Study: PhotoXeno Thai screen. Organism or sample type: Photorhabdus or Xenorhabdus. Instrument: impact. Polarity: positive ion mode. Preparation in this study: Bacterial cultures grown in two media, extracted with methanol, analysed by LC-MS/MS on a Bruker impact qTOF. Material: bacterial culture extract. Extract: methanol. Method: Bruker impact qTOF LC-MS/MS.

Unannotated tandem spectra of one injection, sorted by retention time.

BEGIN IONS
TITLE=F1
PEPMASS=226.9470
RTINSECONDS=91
95.017 6
105.044 9
105.068 11
106.065 7
107.048 6
108.052 7
109.087 11
119.087 7
130.063 8
138.052 23
139.058 37
158.965 100
181.098 13
182.106 13
188.128 8
210.126 7
END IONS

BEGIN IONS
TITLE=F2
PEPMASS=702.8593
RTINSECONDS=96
135.026 2
156.003 7
158.963 36
163.034 4
175.035 18
177.012 3
177.046 2
177.985 3
204.064 3
216.925 3
223.991 4
226.952 100
227.954 8
236.034 4
256.106 2
273.120 3
291.978 14
294.940 13
299.011 3
311.012 3
313.962 6
352.147 4
362.927 22
365.110 3
365.161 3
367.119 3
401.745 3
427.955 4
430.913 21
449.936 3
476.280 3
542.186 2
558.158 2
563.149 3
566.882 5
669.974 3
END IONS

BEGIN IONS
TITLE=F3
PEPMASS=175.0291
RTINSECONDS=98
100.073 6
101.001 100
102.045 5
102.998 5
103.055 10
103.967 5
113.058 7
114.101 8
114.124 6
115.051 8
115.131 6
116.056 5
116.105 7
117.068 16
120.041 10
121.088 11
122.056 6
122.073 9
128.047 8
128.062 31
128.147 22
129.069 9
129.144 5
130.069 11
130.150 7
130.998 9
131.064 7
133.060 5
134.954 8
136.080 8
143.070 7
147.088 10
155.063 6
157.071 5
165.106 7
173.125 8
END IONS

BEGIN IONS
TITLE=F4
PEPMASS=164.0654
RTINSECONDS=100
95.050 4
95.065 6
99.946 5
100.938 4
101.036 7
102.043 16
102.060 5
103.028 5
103.052 9
105.044 23
105.067 5
107.034 4
108.065 4
109.088 4
115.052 4
116.046 10
117.057 56
118.063 100
118.086 6
119.047 12
119.072 77
119.092 4
120.078 23
121.077 11
122.059 19
122.095 13
126.967 4
128.050 10
128.134 4
129.044 11
143.070 7
144.079 7
146.060 40
146.137 5
147.045 8
147.061 5
END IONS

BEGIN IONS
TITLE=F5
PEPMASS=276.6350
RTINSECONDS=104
99.043 11
103.051 12
104.050 8
108.043 7
110.069 13
111.050 7
113.071 9
116.067 9
120.080 24
121.027 8
121.079 7
126.094 9
129.100 7
133.031 8
134.096 20
134.955 7
138.065 7
141.065 10
146.060 11
152.068 8
155.065 7
164.098 7
164.115 7
185.137 7
190.079 15
191.085 42
192.094 100
202.081 8
203.086 34
205.100 9
206.152 11
210.114 8
216.094 7
219.083 14
220.089 100
235.112 15
END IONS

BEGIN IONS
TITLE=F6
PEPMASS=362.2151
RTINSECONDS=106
101.068 2
103.053 7
110.059 8
112.085 25
122.061 2
127.086 9
128.070 3
131.048 100
132.052 9
144.081 2
164.994 3
188.107 12
198.091 14
199.097 3
240.103 2
257.127 4
258.115 3
274.154 10
275.140 4
292.166 14
293.171 2
END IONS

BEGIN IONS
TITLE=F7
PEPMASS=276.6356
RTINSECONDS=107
95.060 8
98.058 10
100.076 8
103.053 13
105.034 7
105.068 12
112.083 7
115.034 8
120.079 42
121.080 9
125.071 7
128.061 12
129.102 10
130.064 9
134.953 8
153.105 9
155.079 8
158.062 7
158.979 14
159.096 9
179.082 8
185.110 7
190.080 9
191.085 68
192.093 100
197.129 14
201.047 12
202.078 31
203.086 26
204.093 9
205.103 13
206.152 20
217.100 7
219.078 11
220.088 96
235.111 9
END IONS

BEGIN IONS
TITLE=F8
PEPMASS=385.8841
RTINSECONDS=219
102.053 20
129.102 28
132.078 10
133.062 11
134.026 21
136.974 19
147.112 11
156.099 13
159.091 30
169.132 31
170.061 19
197.129 31
199.071 10
214.985 16
220.118 12
223.109 11
226.153 10
230.960 16
241.082 13
243.133 23
244.166 52
259.093 15
308.976 21
324.219 11
330.660 15
333.223 100
333.723 20
338.025 80
339.029 18
343.206 14
357.871 14
377.182 24
380.204 10
383.210 10
384.032 56
384.066 10
END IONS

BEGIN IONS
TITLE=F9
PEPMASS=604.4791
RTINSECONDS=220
100.074 3
110.059 30
111.042 7
120.080 4
126.054 35
128.070 39
129.101 3
138.054 76
139.058 7
146.081 14
148.060 4
152.069 27
168.065 13
168.086 3
169.069 6
169.097 3
170.081 100
171.085 9
182.045 8
186.076 9
188.092 81
189.093 14
200.055 7
204.087 14
218.067 19
226.119 9
229.155 4
233.132 3
236.076 6
244.096 4
245.114 6
261.118 4
358.171 14
375.165 3
405.152 11
421.143 10
END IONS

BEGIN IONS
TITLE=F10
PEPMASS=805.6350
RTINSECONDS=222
110.059 16
111.044 8
126.054 18
128.070 34
129.072 2
138.054 47
144.064 4
146.081 8
152.070 25
168.066 17
170.082 68
171.084 6
186.075 5
188.092 100
189.094 12
200.056 5
201.121 2
204.087 9
211.146 2
218.066 22
236.076 4
387.137 4
391.167 3
405.151 14
406.154 5
421.146 16
422.149 4
423.159 5
574.219 3
592.232 6
608.230 12
END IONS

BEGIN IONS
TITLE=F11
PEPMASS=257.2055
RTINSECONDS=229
100.075 3
103.053 4
104.049 4
111.088 4
112.088 5
114.036 9
114.090 100
115.088 4
116.069 6
120.081 3
123.076 4
126.102 4
128.070 6
129.069 4
129.102 13
130.064 11
130.086 7
132.042 6
132.082 5
133.032 3
134.956 18
137.105 3
138.067 4
142.087 20
144.080 7
147.115 3
151.038 8
158.060 6
165.100 5
177.060 4
178.943 4
185.166 4
186.166 5
226.155 4
229.086 3
244.165 8
END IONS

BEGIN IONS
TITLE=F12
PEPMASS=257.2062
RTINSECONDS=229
100.073 5
103.053 4
104.049 10
105.031 6
105.068 5
112.085 7
114.090 100
115.093 8
117.067 4
117.958 4
120.082 6
126.101 10
129.102 11
130.064 6
130.095 4
132.044 7
134.059 4
134.956 18
138.063 6
139.125 4
142.064 5
142.085 25
147.111 4
151.039 6
157.107 4
158.061 4
159.094 4
160.043 10
163.086 3
175.084 4
185.163 5
188.152 3
188.176 5
190.031 5
194.135 6
244.163 5
END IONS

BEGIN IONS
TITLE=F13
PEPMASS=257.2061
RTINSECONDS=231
99.090 5
100.075 3
103.054 7
104.048 6
107.047 5
108.020 3
108.079 4
112.083 4
114.036 11
114.090 100
115.091 4
117.070 4
118.064 3
120.079 10
122.078 4
126.100 6
129.101 8
130.063 11
131.067 4
132.044 11
132.101 3
133.029 3
134.955 22
138.064 5
139.085 5
142.086 23
146.060 3
158.061 4
160.041 4
162.037 7
179.118 5
185.101 3
188.153 3
188.175 8
193.135 4
213.160 5
END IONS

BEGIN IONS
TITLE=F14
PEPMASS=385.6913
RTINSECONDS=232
101.070 6
120.080 7
126.102 4
129.102 8
130.065 11
132.080 17
135.054 5
136.974 12
142.065 4
147.112 6
159.092 44
160.095 4
161.036 5
170.060 31
171.065 5
211.143 6
219.021 4
223.145 4
228.077 4
231.023 5
234.033 6
244.166 13
246.033 16
247.039 10
248.046 5
259.041 6
260.049 10
261.056 10
288.043 8
292.021 5
305.046 16
338.027 100
339.029 14
340.025 11
341.147 4
384.032 7
END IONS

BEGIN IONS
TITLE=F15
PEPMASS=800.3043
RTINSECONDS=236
110.059 28
111.043 4
111.062 3
126.054 3
128.070 8
138.054 10
152.071 39
153.073 3
168.066 5
170.082 41
171.084 3
186.072 2
188.092 100
189.095 11
204.088 9
218.067 8
236.077 3
387.137 4
405.150 21
406.155 4
421.145 9
423.161 5
592.234 22
593.238 6
600.236 4
608.228 14
609.235 7
800.314 4
END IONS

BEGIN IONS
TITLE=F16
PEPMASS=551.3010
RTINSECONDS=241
100.074 16
129.102 12
133.059 42
134.025 10
136.075 8
169.096 14
169.133 10
170.083 18
171.113 21
199.108 100
200.111 9
209.093 10
211.144 10
217.119 20
270.146 41
296.135 8
313.192 8
320.205 9
327.163 9
335.702 9
371.192 15
386.231 8
391.719 9
421.747 9
443.738 12
454.768 11
498.782 10
511.791 21
512.287 22
520.796 91
521.295 52
521.799 10
542.791 95
543.294 67
543.793 33
544.291 19
END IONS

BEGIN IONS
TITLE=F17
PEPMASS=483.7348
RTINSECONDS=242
98.059 29
102.054 7
104.050 7
110.071 14
119.049 8
120.080 9
126.055 24
136.075 64
159.092 11
166.087 7
173.091 15
181.097 20
182.083 13
183.149 100
185.091 9
187.085 7
199.106 7
199.144 8
211.144 45
212.101 7
214.130 9
224.118 7
227.139 28
233.128 20
244.132 11
245.091 14
245.126 9
261.124 24
262.121 10
279.134 51
285.119 21
297.135 7
298.178 26
300.128 8
376.187 75
418.219 9
END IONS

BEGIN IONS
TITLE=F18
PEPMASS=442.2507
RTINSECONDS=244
102.036 16
111.025 15
112.085 19
116.015 72
120.080 40
128.070 11
129.101 23
133.060 20
144.010 25
144.079 20
146.006 9
148.043 11
148.074 10
162.022 56
162.090 9
164.053 17
176.051 14
183.150 19
185.091 14
197.105 12
202.068 37
211.144 20
213.086 10
220.080 19
224.073 16
253.063 20
265.064 28
305.095 64
306.099 24
312.129 19
323.106 66
324.109 13
377.700 10
385.712 100
386.212 31
386.716 11
END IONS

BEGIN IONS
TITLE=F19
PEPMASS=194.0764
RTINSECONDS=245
105.055 2
106.064 26
107.048 100
107.071 4
108.052 9
119.071 4
120.080 62
121.083 5
148.075 18
149.078 2
149.106 3
END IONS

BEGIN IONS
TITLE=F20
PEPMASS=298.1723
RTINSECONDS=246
98.058 4
102.053 9
103.053 4
104.055 8
105.069 10
107.049 8
109.074 4
110.070 9
114.091 4
120.080 100
121.083 10
122.094 8
126.102 5
129.070 4
129.101 11
130.048 4
130.064 7
131.047 12
133.077 4
134.955 4
136.076 7
141.103 4
148.073 8
156.080 4
156.102 7
159.057 6
163.087 14
166.087 8
192.096 4
201.124 8
226.155 5
229.134 6
239.117 5
241.136 6
244.166 7
256.145 16
END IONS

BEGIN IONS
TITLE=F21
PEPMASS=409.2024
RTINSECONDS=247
103.054 4
110.070 10
120.080 11
129.101 7
130.085 5
134.026 9
136.075 11
139.086 3
148.073 3
156.076 18
164.109 3
169.135 4
174.057 3
184.109 4
194.080 3
196.095 3
197.129 5
209.129 3
210.112 3
212.128 6
216.064 5
221.124 5
230.138 15
253.129 14
267.131 23
292.162 6
320.158 4
323.196 13
324.200 5
338.168 71
339.170 12
349.183 3
353.209 3
371.217 3
407.189 6
409.205 100
END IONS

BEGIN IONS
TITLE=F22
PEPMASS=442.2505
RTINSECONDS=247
106.048 9
116.016 14
120.081 15
133.061 11
144.012 13
144.079 12
154.069 9
162.022 20
169.135 10
176.053 9
183.148 12
194.083 12
197.129 11
201.124 19
202.068 23
211.144 14
213.087 11
224.074 22
253.063 10
265.065 30
289.160 9
305.096 100
306.097 15
323.108 57
324.105 9
333.223 16
357.179 21
358.215 9
377.205 11
385.711 72
386.216 16
387.195 16
405.201 18
423.214 9
426.115 19
442.255 59
END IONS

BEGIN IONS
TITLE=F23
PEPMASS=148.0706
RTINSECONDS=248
95.046 3
100.983 3
100.998 2
101.040 2
103.052 26
104.056 3
105.044 7
107.048 8
108.082 3
108.953 2
117.056 10
117.972 3
118.063 7
120.044 100
120.079 10
121.015 4
121.048 6
123.990 3
128.047 3
131.050 6
134.059 3
134.921 2
137.046 56
144.042 2
END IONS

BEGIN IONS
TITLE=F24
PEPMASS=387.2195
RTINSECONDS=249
100.074 23
107.048 18
110.071 3
112.085 5
115.083 3
116.070 5
120.079 7
129.100 13
130.065 4
133.086 8
136.074 5
136.973 8
143.118 11
144.122 4
148.075 34
149.023 5
161.092 27
171.114 8
177.109 3
183.151 3
194.081 62
195.084 9
197.128 5
199.144 48
200.146 5
209.127 11
211.144 8
214.990 5
216.064 10
226.157 3
227.139 100
228.142 16
245.114 4
270.144 8
298.175 7
338.028 6
END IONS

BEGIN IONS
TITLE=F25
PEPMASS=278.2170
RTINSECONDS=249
100.074 7
103.053 4
114.090 100
115.093 7
120.080 87
121.083 9
131.049 8
131.128 9
132.100 2
142.086 48
143.090 4
171.148 3
172.145 3
185.164 28
186.168 3
188.176 6
192.092 3
205.101 3
213.163 21
214.167 3
220.089 9
230.197 59
231.201 6
240.180 3
278.221 2
END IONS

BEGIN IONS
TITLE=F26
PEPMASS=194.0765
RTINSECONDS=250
105.057 2
106.064 23
107.048 100
107.070 3
108.051 7
119.073 5
120.080 70
121.084 6
134.059 3
148.075 18
149.080 3
END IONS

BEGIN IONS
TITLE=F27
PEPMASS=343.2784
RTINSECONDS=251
95.022 19
100.021 17
104.051 27
110.073 15
112.020 15
112.085 14
116.016 100
118.065 19
120.080 43
124.020 21
126.037 32
128.066 15
128.106 55
129.101 14
130.064 15
131.046 15
131.082 13
132.101 63
136.076 16
137.106 15
143.117 17
144.010 44
148.075 21
148.114 14
150.037 18
162.022 50
166.067 14
174.112 16
176.053 20
194.064 24
202.069 22
228.057 15
279.176 20
296.084 14
297.089 19
343.280 31
END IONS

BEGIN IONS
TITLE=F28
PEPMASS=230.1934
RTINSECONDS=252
98.057 19
98.079 14
98.973 19
100.037 38
101.021 100
103.055 17
104.052 15
105.070 15
107.048 37
108.051 17
109.050 13
113.962 16
114.104 26
117.068 14
120.080 45
121.039 16
125.071 25
128.060 17
130.066 23
133.074 27
141.072 14
145.075 18
145.143 13
145.953 15
149.106 12
151.020 12
151.050 20
152.042 22
158.029 19
173.043 18
173.107 13
181.098 25
182.098 21
202.075 12
221.024 14
230.195 22
END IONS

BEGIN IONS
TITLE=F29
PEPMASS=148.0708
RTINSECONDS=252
95.033 7
95.048 8
96.987 8
99.032 11
102.046 13
103.053 100
104.052 16
105.054 5
106.065 22
107.048 43
108.015 6
108.051 13
109.004 7
110.033 9
117.070 9
118.058 9
119.073 9
120.046 11
120.079 87
121.082 10
122.089 6
123.040 6
128.060 6
128.084 5
131.049 16
131.105 4
132.048 6
133.051 12
134.917 17
135.026 11
136.015 7
136.031 5
137.047 10
141.021 6
144.063 5
145.075 6
END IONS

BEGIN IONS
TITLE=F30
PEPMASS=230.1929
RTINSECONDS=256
98.972 20
100.038 100
100.931 24
101.022 93
103.052 17
105.057 22
105.069 32
107.050 18
108.020 14
114.020 13
114.090 15
114.101 31
114.120 14
115.054 16
117.069 15
120.042 13
120.080 51
125.026 26
125.069 34
128.063 18
129.069 25
131.046 14
132.079 14
132.100 17
142.082 14
143.033 16
143.063 16
165.057 16
167.083 21
169.014 17
173.042 72
181.095 24
185.069 17
187.056 23
187.083 24
201.049 14
END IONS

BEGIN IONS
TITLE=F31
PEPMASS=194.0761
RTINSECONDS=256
103.053 6
106.064 18
107.048 100
107.070 4
108.052 8
119.072 3
120.080 63
121.083 6
134.060 3
148.075 18
149.081 3
154.072 4
END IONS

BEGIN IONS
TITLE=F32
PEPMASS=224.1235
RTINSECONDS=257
106.064 10
107.048 100
108.052 8
118.064 3
119.072 8
120.080 48
121.064 6
121.084 4
123.043 2
134.059 2
134.096 4
144.081 3
147.080 5
148.075 16
149.081 2
162.092 6
206.117 2
END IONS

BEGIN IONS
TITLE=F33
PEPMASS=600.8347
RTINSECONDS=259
133.059 4
199.144 5
227.139 24
228.143 2
298.175 14
299.180 3
369.211 4
394.162 3
443.741 3
457.267 2
479.258 4
561.327 6
561.822 5
562.325 3
570.332 35
570.832 21
571.332 6
583.815 3
584.315 2
592.326 100
592.828 53
593.329 19
593.829 7
600.840 33
END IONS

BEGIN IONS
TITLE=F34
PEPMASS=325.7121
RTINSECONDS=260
98.058 4
101.106 3
103.053 5
104.051 6
114.089 3
116.069 29
120.079 31
121.064 2
121.084 3
126.055 2
129.102 100
130.104 6
136.075 2
146.064 3
147.114 3
150.060 2
152.947 4
155.079 2
159.091 2
169.134 40
170.138 6
171.112 2
183.151 5
197.129 15
198.131 3
211.144 4
226.155 94
227.158 14
244.166 17
250.110 3
261.160 2
269.174 69
270.177 3
279.133 5
325.716 3
END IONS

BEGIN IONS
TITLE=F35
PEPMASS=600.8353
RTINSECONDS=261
133.059 5
171.111 3
183.150 3
199.143 5
211.145 2
227.138 22
228.141 2
229.155 2
298.177 13
369.213 3
394.161 7
421.745 2
479.256 2
535.303 2
548.320 2
561.331 3
561.824 6
562.323 4
570.332 33
570.833 25
571.335 8
583.811 3
584.315 2
592.326 100
592.827 51
593.328 19
593.829 9
600.838 36
END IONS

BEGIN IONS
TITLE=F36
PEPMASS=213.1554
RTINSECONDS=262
96.043 7
97.075 7
98.059 100
110.067 8
112.087 8
114.090 51
115.054 17
118.063 9
119.046 7
119.084 6
120.044 7
120.078 6
122.095 16
123.089 7
126.037 7
127.085 7
130.064 14
133.053 6
137.044 7
137.069 6
138.127 39
139.132 6
140.050 11
146.060 10
153.064 9
154.073 46
155.078 6
155.155 17
164.072 15
166.124 9
167.062 11
168.064 12
183.149 20
195.091 15
210.021 9
211.144 47
END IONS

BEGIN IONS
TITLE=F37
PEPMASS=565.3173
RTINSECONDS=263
114.103 15
128.068 14
133.059 22
169.098 21
170.081 41
173.094 18
188.093 19
214.106 35
391.103 16
403.715 15
418.730 38
425.696 16
431.665 17
447.672 14
453.724 15
479.292 18
490.243 15
493.115 15
495.488 14
511.119 17
524.764 15
534.817 67
535.314 31
535.821 23
555.626 17
555.815 16
556.319 24
556.808 100
557.306 65
557.813 30
558.307 15
559.283 24
561.207 14
562.155 15
562.288 26
563.304 15
END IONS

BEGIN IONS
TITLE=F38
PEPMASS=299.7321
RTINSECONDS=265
100.021 7
103.053 28
104.052 25
105.068 19
106.063 6
110.059 33
112.088 8
113.068 12
114.090 52
119.064 37
120.012 7
120.081 14
126.101 6
129.104 6
130.068 13
131.048 100
132.080 20
133.031 9
133.080 7
134.955 11
135.087 6
138.061 7
140.053 7
142.085 30
143.071 8
146.060 6
148.109 8
158.097 9
159.091 7
170.061 10
171.061 7
173.069 12
174.957 7
178.120 9
210.106 13
220.087 8
END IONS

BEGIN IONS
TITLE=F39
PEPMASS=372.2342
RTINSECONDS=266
112.085 3
115.086 1
116.070 1
120.080 1
123.078 1
126.102 3
129.102 1
130.064 1
140.081 1
146.060 1
157.107 1
159.092 6
188.071 6
189.074 1
205.097 3
221.158 1
222.161 1
230.164 3
239.186 1
250.175 1
253.168 1
256.213 2
270.190 1
271.186 1
279.198 32
279.700 8
280.202 1
284.208 1
298.145 1
301.235 1
342.715 2
343.216 1
355.213 1
363.726 2
364.227 1
372.238 100
END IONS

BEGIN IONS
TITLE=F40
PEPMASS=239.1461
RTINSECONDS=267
99.054 2
103.053 2
105.043 10
105.069 8
106.047 2
106.065 3
108.080 5
114.036 4
119.049 2
119.085 4
120.043 10
120.080 8
121.076 3
122.083 10
123.090 4
124.039 14
128.117 3
130.066 3
132.079 3
134.096 16
136.111 100
137.115 10
146.059 2
153.138 5
161.071 3
161.108 11
162.109 3
173.070 3
177.138 7
178.135 12
187.085 2
195.161 18
204.113 16
205.116 2
220.145 7
239.150 6
END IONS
